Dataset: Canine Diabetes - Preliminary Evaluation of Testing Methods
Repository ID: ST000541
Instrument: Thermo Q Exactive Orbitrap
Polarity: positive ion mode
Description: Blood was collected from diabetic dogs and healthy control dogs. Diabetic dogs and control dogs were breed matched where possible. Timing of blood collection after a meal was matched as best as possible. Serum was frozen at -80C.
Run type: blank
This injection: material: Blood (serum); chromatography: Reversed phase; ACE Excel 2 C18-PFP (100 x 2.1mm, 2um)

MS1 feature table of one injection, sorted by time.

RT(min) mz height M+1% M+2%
0.60 100.0290 2.9e5 - -
0.60 102.5354 2.8e5 - -
0.60 99.0033 2.1e5 - -
0.60 118.9839 2.0e5 - -
0.60 91.5237 1.9e5 - -
0.60 102.0204 1.7e5 - -
0.60 171.9586 1.7e5 - -
0.60 106.5389 1.6e5 - -
0.60 231.9702 1.6e5 - -
0.60 104.5233 1.5e5 - -
0.60 116.0018 1.4e5 - -
0.60 273.9540 1.3e5 - -
0.60 126.9366 1.3e5 - -
0.60 154.4968 9.6e4 - -
0.60 114.4973 9.2e4 - -
0.61 151.9494 5.4e5 - -
0.61 190.9789 3.5e5 - -
0.61 86.9927 3.2e5 - -
0.61 144.9919 3.0e5 16 -
0.61 214.9169 2.8e5 - -
0.61 192.9758 2.3e5 - -
0.61 97.5337 2.3e5 - -
0.61 169.0454 2.2e5 - -
0.61 81.0142 2.0e5 - -
0.61 82.0222 1.7e5 - -
0.61 93.0153 1.6e5 - -
0.61 156.0139 1.6e5 - -
0.61 187.9864 1.5e5 - -
0.61 83.0372 1.4e5 - -
0.61 88.5208 1.2e5 - -
0.61 144.9471 1.1e5 - -
0.61 169.9758 1.1e5 - -
0.61 232.9276 3.1e5 - -
0.61 169.9599 2.4e5 - -
0.61 255.9437 1.6e5 - -
0.61 113.5286 8.9e4 - -
0.62 282.9042 2.6e5 - -
0.62 350.8916 2.1e5 - -
0.62 128.9737 1.6e5 - -
0.62 418.8789 1.4e5 - -
0.62 193.9733 3.5e5 - -
0.62 142.9477 1.6e5 - -
0.62 236.9061 1.5e5 - -
0.62 211.9840 1.5e5 - -
0.62 486.8662 9.0e4 - -
0.62 156.9483 3.0e5 - -
0.62 224.9555 3.0e5 - -
0.62 124.0367 2.8e5 - -
0.62 204.9568 2.4e5 - -
0.62 272.9439 2.2e5 - -
0.62 134.9662 2.2e5 - -
0.62 304.9398 2.0e5 - -
0.62 304.8934 1.7e5 - -
0.62 164.9295 1.4e5 - -
0.62 332.9346 1.2e5 - -
0.62 264.9479 9.6e4 - -
0.62 340.9312 9.3e4 - -
0.62 440.8680 8.8e4 - -
0.62 372.8803 8.6e4 - -
0.63 492.8831 5.0e5 - -
0.63 560.8707 4.2e5 - -
0.63 628.8580 3.8e5 - -
0.63 696.8450 2.8e5 - -
0.63 764.8325 2.4e5 - -
0.63 832.8200 2.1e5 - -
0.63 665.8598 1.8e5 - -
0.63 140.9710 1.3e5 - -
0.63 563.8792 1.0e5 - -
0.63 597.8724 2.1e5 - -
0.63 699.8540 2.0e5 - -
0.63 631.8666 2.0e5 - -
0.63 900.8069 1.4e5 - -
0.63 767.8407 1.3e5 - -
0.63 968.7925 1.0e5 - -
0.63 869.8216 9.5e4 - -
0.63 733.8470 1.9e5 - -
0.63 179.0673 1.3e5 - -
0.63 903.8163 9.7e4 - -
0.64 165.0885 2.1e5 - -
0.64 135.0026 1.1e5 - -
0.64 110.0575 1.0e5 - -
0.64 254.9461 9.3e4 - -
0.64 151.0726 3.3e5 - -
0.64 224.9354 2.0e5 - -
0.64 292.9225 1.4e5 - -
0.64 179.1036 1.3e5 - -
0.64 360.9089 9.8e4 - -
0.64 532.8933 2.5e5 - -
0.64 907.3272 2.1e5 162 -
0.64 118.9715 1.8e5 - -
0.64 941.3208 1.5e5 82 -
0.64 801.8341 1.3e5 - -
0.64 952.1492 1.1e5 - -
0.64 152.0315 1.0e5 - -
0.65 160.9677 6.0e5 - -
0.65 940.8181 6.0e5 21 -
0.65 635.3766 4.4e5 - -
0.65 805.3450 3.5e5 - -
0.65 737.3578 3.4e5 60 -
0.65 601.3825 2.9e5 64 -
0.65 839.3393 2.5e5 - -
0.65 873.3321 2.5e5 58 -
0.65 975.3151 2.1e5 142 -
0.65 110.0211 2.1e5 - -
0.65 123.0414 1.5e5 - -
0.65 997.4737 1.2e5 - -
0.65 126.0159 1.1e5 - -
0.65 835.8271 9.7e4 - -
0.65 929.4872 9.1e4 - -
0.65 608.8752 9.1e4 - -
0.65 669.3702 5.6e5 - -
0.65 703.3644 4.9e5 - -
0.65 771.3512 3.8e5 - -
0.65 132.9871 2.4e5 - -
0.65 567.3891 1.9e5 - -
0.65 138.0522 1.3e5 - -
0.65 165.0521 1.3e5 - -
0.65 78.0314 1.3e5 - -
0.65 111.0164 1.0e5 - -
0.65 193.1201 9.2e4 - -
0.65 799.8293 3.9e5 - -
0.65 105.0422 3.7e5 - -
0.65 561.8728 3.2e5 38 -
0.65 137.0570 2.6e5 - -
0.65 96.0419 2.5e5 - -
0.65 969.7969 2.3e5 - -
0.65 901.8112 2.3e5 - -
0.65 139.0364 2.2e5 - -
0.65 125.0319 2.1e5 - -
0.65 167.0674 1.5e5 - -
0.66 121.0370 2.2e5 - -
0.66 181.0830 1.1e5 - -
0.66 732.7323 6.1e5 - -
0.66 662.7472 5.7e5 - -
0.66 790.6899 5.1e5 - -
0.66 414.8485 4.0e5 - -
0.66 540.7952 3.7e5 - -
0.66 666.7410 3.2e5 - -
0.66 608.7817 3.0e5 - -
0.66 482.8361 2.6e5 - -
0.66 220.9234 1.6e5 - -
0.67 346.8617 6.1e5 - -
0.67 530.7666 5.8e5 - -
0.67 472.8080 5.8e5 - -
0.67 712.6732 5.6e5 - -
0.67 598.7541 5.5e5 - -
0.67 722.7029 5.4e5 - -
0.67 652.7191 4.9e5 - -
0.67 656.7126 4.8e5 - -
0.67 780.6614 4.5e5 - -
0.67 782.6576 4.2e5 - -
0.67 720.7051 3.3e5 - -
0.67 724.6989 3.3e5 - -
0.67 203.2224 3.2e5 - -
0.67 848.6466 2.8e5 - -
0.67 840.6158 2.5e5 - -
0.67 792.6864 2.4e5 - -
0.67 906.6055 2.2e5 - -
0.67 908.6037 2.1e5 - -
0.67 838.6180 2.0e5 - -
0.67 778.6648 2.0e5 - -
0.67 683.6943 1.7e5 - -
0.67 532.7633 1.6e5 - -
0.67 966.5604 1.6e5 - -
0.67 406.8172 1.2e5 - -
0.67 964.5653 1.2e5 - -
0.67 621.7192 1.1e5 - -
0.67 584.7307 6.6e5 - -
0.67 646.6834 5.4e5 - -
0.67 714.6715 4.7e5 - -
0.67 772.6301 3.6e5 - -
0.67 770.6317 3.2e5 - -
0.67 830.5889 2.6e5 - -
0.67 464.7761 2.5e5 - -
0.67 648.6795 2.2e5 - -
0.67 710.6762 2.0e5 - -
0.67 590.7206 1.9e5 - -
0.67 774.6289 1.8e5 - -
0.67 898.5746 1.8e5 - -
0.67 832.5847 1.6e5 - -
0.67 896.5766 1.6e5 - -
0.67 956.5326 1.4e5 - -
0.67 768.6310 1.4e5 - -
0.67 709.6553 1.4e5 - -
0.67 674.6630 1.2e5 - -
0.67 954.5359 1.2e5 - -
0.67 842.6146 1.1e5 - -
0.67 737.6356 1.0e5 40 -
0.67 673.6636 8.9e4 - -
0.67 611.6898 8.6e4 - -
0.67 704.6421 5.7e5 - -
0.67 702.6453 5.4e5 - -
0.67 762.6009 4.1e5 - -
0.67 522.7346 3.3e5 - -
0.67 764.5981 2.8e5 - -
0.67 828.5922 2.1e5 - -
0.67 888.5464 2.0e5 - -
0.67 210.0933 1.9e5 - -
0.67 338.8300 1.8e5 - -
0.67 946.5049 1.6e5 - -
0.67 824.5555 1.6e5 - -
0.67 890.5451 1.4e5 - -
0.67 886.5452 1.4e5 - -
0.67 177.0605 1.4e5 - -
0.67 729.6029 1.2e5 - -
0.67 791.5801 1.2e5 70 -
0.67 610.6930 1.1e5 - -
0.67 761.5999 1.1e5 - -
0.67 727.6069 1.1e5 - -
0.67 732.6199 8.6e4 - -
0.68 574.7016 6.1e5 - -
0.68 270.8428 4.0e5 - -
0.68 820.5598 3.5e5 24 -
0.68 642.6902 3.0e5 - -
0.68 209.8938 2.4e5 - -
0.68 878.5182 2.3e5 33 -
0.68 514.7026 1.5e5 - -
0.68 728.6053 1.5e5 - -
0.68 758.5991 1.4e5 - -
0.68 725.5904 1.2e5 - -
0.68 635.6566 1.2e5 - -
0.68 875.4997 1.0e5 - -
0.68 697.6260 9.9e4 - -
0.68 785.5645 9.3e4 - -
0.68 512.7059 5.9e5 - -
0.68 754.5686 3.9e5 - -
0.68 682.5877 3.7e5 - -
0.68 700.6517 2.1e5 - -
0.68 814.5265 2.0e5 45 -
0.68 121.9741 1.7e5 - -
0.68 866.4877 1.6e5 - -
0.68 698.6204 1.6e5 - -
0.68 786.5626 1.2e5 - -
0.68 582.6901 1.1e5 - -
0.68 816.5442 9.8e4 39 -
0.68 722.5908 9.3e4 - -
0.68 396.7885 4.9e5 - -
0.68 810.5305 4.5e5 20 83
0.68 622.6323 2.6e5 - -
0.68 996.4314 1.4e5 - -
0.68 994.4317 1.1e5 - -
0.68 705.6406 1.0e5 - -
0.68 748.5700 9.9e4 - -
0.69 694.6132 6.5e5 - -
0.69 454.7472 6.3e5 - -
0.69 570.6643 6.1e5 - -
0.69 692.6167 5.8e5 28 -
0.69 496.6857 5.8e5 - -
0.69 564.6727 5.7e5 - -
0.69 628.6225 4.7e5 - -
0.69 580.6928 4.6e5 - -
0.69 696.6101 4.4e5 - -
0.69 742.5432 4.1e5 - -
0.69 632.6619 3.5e5 - -
0.69 760.6038 3.3e5 - -
0.69 818.5633 2.9e5 - -
0.69 706.6385 2.9e5 - -
0.69 868.4891 2.6e5 14 76
0.69 880.5163 2.4e5 28 62
0.69 822.5561 2.3e5 - -
0.69 572.6609 2.1e5 - -
0.69 746.5390 2.1e5 - -
0.69 208.0835 2.1e5 - -
0.69 938.4733 2.0e5 - -
0.69 756.5712 1.9e5 - -
0.69 798.5073 1.9e5 - -
0.69 690.6232 1.8e5 - -
0.69 688.5780 1.7e5 - -
0.69 876.5185 1.7e5 - -
0.69 723.5910 1.6e5 - -
0.69 936.4770 1.5e5 - -
0.69 928.4455 1.5e5 - -
0.69 393.7976 1.5e5 - -
0.69 612.6026 1.5e5 - -
0.69 948.5004 1.4e5 - -
0.69 860.4541 1.2e5 - -
0.69 640.6497 1.2e5 - -
0.69 718.5780 1.2e5 - -
0.69 724.5894 1.2e5 - -
0.69 787.5631 1.2e5 - -
0.69 747.5554 1.2e5 - -
0.69 456.7440 1.1e5 - -
0.69 940.4699 1.1e5 - -
0.69 781.5479 1.0e5 - -
0.69 862.4558 9.6e4 - -
0.69 988.3989 8.7e4 - -
0.69 624.6289 6.3e5 - -
0.69 328.8011 6.1e5 - -
0.69 752.5719 5.4e5 25 -
0.69 684.5845 5.1e5 - -
0.69 200.0403 4.0e5 - -
0.69 750.5753 3.8e5 - -
0.69 686.5813 3.8e5 - -
0.69 800.5021 3.7e5 - -
0.69 802.4986 3.5e5 - -
0.69 744.5398 3.2e5 - -
0.69 740.5475 2.8e5 - -
0.69 808.5356 2.6e5 - -
0.69 446.7152 2.2e5 - -
0.69 804.4941 2.1e5 - -
0.69 630.6183 2.1e5 - -
0.69 872.4862 1.6e5 43 -
0.69 918.4172 1.6e5 - -
0.69 388.7568 1.5e5 - -
0.69 680.5911 1.4e5 - -
0.69 930.4386 1.2e5 - -
0.69 806.4946 1.2e5 - -
0.69 984.4025 1.2e5 - -
0.69 986.4005 1.2e5 - -
0.69 858.4591 1.2e5 - -
0.69 916.4150 1.1e5 - -
0.69 719.5763 1.0e5 - -
0.69 845.5189 9.8e4 - -
0.69 560.6355 6.3e5 - -
0.69 618.5937 5.7e5 - -
0.69 614.6003 4.9e5 - -
0.69 554.6438 3.9e5 - -
0.69 672.5589 2.8e5 - -
0.69 620.5900 2.7e5 - -
0.69 504.6739 2.4e5 - -
0.69 678.5492 2.2e5 - -
0.70 676.5522 5.2e5 - -
0.70 674.5555 5.0e5 - -
0.70 732.5152 4.9e5 - -
0.70 734.5117 4.2e5 - -
0.70 736.5079 3.3e5 - -
0.70 730.5195 3.1e5 - -
0.70 562.6321 2.9e5 - -
0.70 738.4996 1.0e5 - -
0.70 123.9712 9.7e4 - -
0.70 668.5206 6.2e5 - -
0.70 552.6036 6.1e5 - -
0.70 662.5297 5.9e5 - -
0.70 786.4343 5.8e5 - -
0.70 544.6159 4.9e5 - -
0.70 378.7282 4.9e5 - -
0.70 724.4825 4.8e5 - -
0.70 778.4467 4.6e5 - -
0.70 958.3152 4.5e5 - -
0.70 722.4854 4.1e5 - -
0.70 956.3168 3.8e5 - -
0.70 202.8558 3.6e5 - -
0.70 726.4791 3.5e5 - -
0.70 602.5746 3.4e5 - -
0.70 900.3566 3.3e5 - -
0.70 612.5591 3.1e5 - -
0.70 320.7698 3.0e5 - -
0.70 720.4896 3.0e5 - -
0.70 670.5163 2.7e5 - -
0.70 896.3619 2.4e5 - -
0.70 902.3529 2.3e5 - -
0.70 554.6003 2.3e5 - -
0.70 954.3191 2.2e5 - -
0.70 788.4301 2.1e5 - -
0.70 262.8111 2.1e5 - -
0.70 496.6425 2.0e5 - -
0.70 660.5328 1.7e5 - -
0.70 175.1186 5.4e5 - -
0.70 122.0810 2.1e5 - -
0.70 156.0765 2.0e5 - -
0.72 120.0555 9.4e4 - -
0.72 99.0553 2.8e5 - -
0.73 106.0862 5.5e5 5 -
0.73 203.0522 1.5e5 - -
0.73 134.0446 1.2e5 - -
0.73 114.0549 2.1e5 - -
0.73 127.0753 2.0e5 - -
0.73 94.0054 1.2e5 - -
0.73 88.0392 1.2e5 - -
0.73 74.0601 6.6e5 - -
0.73 115.0753 4.8e5 - -
0.73 87.0441 2.4e5 - -
0.73 103.0389 1.4e5 - -
0.73 143.0701 1.4e5 6 -
0.73 85.0648 1.0e5 - -
0.73 120.0654 9.6e4 - -
0.73 113.0960 9.5e4 - -
0.73 155.1064 8.7e4 - -
0.74 111.0804 1.5e5 - -
0.74 86.0600 1.4e5 - -
0.74 84.0444 9.4e4 - -
0.74 143.1064 2.2e5 9 -
0.75 120.0766 5.6e5 - -
0.75 121.0718 3.1e5 - -
0.76 102.0913 2.0e5 - -
0.76 100.0392 1.8e5 - -
0.76 141.0908 1.7e5 - -
0.76 194.1187 1.1e5 - -
0.76 109.1011 9.1e4 - -
0.76 171.1378 8.7e4 - -
0.76 101.0596 3.8e5 - -
0.76 129.0908 3.1e5 - -
0.76 148.0602 1.5e5 - -
0.76 139.0753 1.0e5 - -
0.76 139.1116 9.3e4 - -
0.78 125.0960 1.5e5 - -
0.78 148.0966 9.6e4 - -
0.78 176.1026 2.2e5 6 -
0.78 183.9445 1.2e5 - -
0.78 125.0597 1.1e5 - -
